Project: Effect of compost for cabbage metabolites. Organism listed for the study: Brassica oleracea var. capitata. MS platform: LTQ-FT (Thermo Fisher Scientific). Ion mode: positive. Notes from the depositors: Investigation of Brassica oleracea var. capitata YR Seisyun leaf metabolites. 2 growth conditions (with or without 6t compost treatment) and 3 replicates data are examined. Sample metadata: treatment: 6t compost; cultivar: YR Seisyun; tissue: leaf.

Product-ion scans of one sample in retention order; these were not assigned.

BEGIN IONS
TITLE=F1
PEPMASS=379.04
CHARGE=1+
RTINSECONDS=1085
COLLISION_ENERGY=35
309.99 34
310.96 100
END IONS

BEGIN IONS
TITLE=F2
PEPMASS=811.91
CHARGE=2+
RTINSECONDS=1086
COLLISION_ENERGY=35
666.24 10
680.31 48
681.15 15
722.97 16
736.78 100
737.51 41
788.31 18
788.93 8
794.09 10
802.25 9
1164.51 9
1165.55 17
1166.50 8
1222.62 9
END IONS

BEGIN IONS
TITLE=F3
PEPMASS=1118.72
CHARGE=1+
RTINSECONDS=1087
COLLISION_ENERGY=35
938.71 84
1027.40 100
END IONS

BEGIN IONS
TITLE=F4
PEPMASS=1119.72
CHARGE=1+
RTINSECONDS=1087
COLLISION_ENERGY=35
339.03 13
372.28 16
681.32 10
891.49 61
895.47 16
981.93 39
1057.21 100
1059.43 30
1075.68 18
END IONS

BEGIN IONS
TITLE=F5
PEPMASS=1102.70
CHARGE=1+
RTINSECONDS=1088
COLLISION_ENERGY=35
339.15 10
485.21 21
486.22 20
607.24 7
647.30 27
648.31 22
665.23 92
666.33 100
892.46 16
893.42 9
971.61 7
1044.54 21
1083.50 9
1084.58 42
END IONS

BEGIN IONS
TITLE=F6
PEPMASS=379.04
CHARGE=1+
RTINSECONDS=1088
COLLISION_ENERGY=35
309.97 35
311.03 100
END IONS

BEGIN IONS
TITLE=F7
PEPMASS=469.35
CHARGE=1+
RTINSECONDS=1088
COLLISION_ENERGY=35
245.08 23
258.41 26
294.11 20
329.25 21
348.02 21
357.75 31
370.03 31
388.21 27
412.95 40
425.87 27
433.11 43
445.51 21
450.94 100
451.95 31
END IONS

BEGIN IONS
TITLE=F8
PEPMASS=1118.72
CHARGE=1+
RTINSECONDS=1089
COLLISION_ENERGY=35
475.39 78
681.45 39
1085.49 100
1100.82 57
END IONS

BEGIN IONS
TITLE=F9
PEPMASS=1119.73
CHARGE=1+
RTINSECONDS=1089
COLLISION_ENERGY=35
540.09 13
880.38 16
963.11 24
992.49 100
1008.59 26
1077.91 12
1089.03 5
1090.88 36
END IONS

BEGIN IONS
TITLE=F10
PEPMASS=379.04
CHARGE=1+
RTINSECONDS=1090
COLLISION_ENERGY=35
309.92 31
310.89 100
END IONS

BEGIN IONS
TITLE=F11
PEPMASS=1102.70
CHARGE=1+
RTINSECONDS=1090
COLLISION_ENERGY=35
485.29 21
486.35 24
607.21 8
608.44 9
647.28 32
648.29 23
665.25 75
666.25 100
892.39 12
893.43 8
1043.45 8
1044.45 25
1083.74 9
1084.70 44
END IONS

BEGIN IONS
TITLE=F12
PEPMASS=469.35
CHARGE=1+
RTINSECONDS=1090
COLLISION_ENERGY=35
137.13 35
289.33 56
317.06 79
330.15 85
370.34 61
397.78 39
404.33 41
409.90 100
413.12 83
415.88 55
447.54 33
451.49 66
457.17 60
460.53 43
END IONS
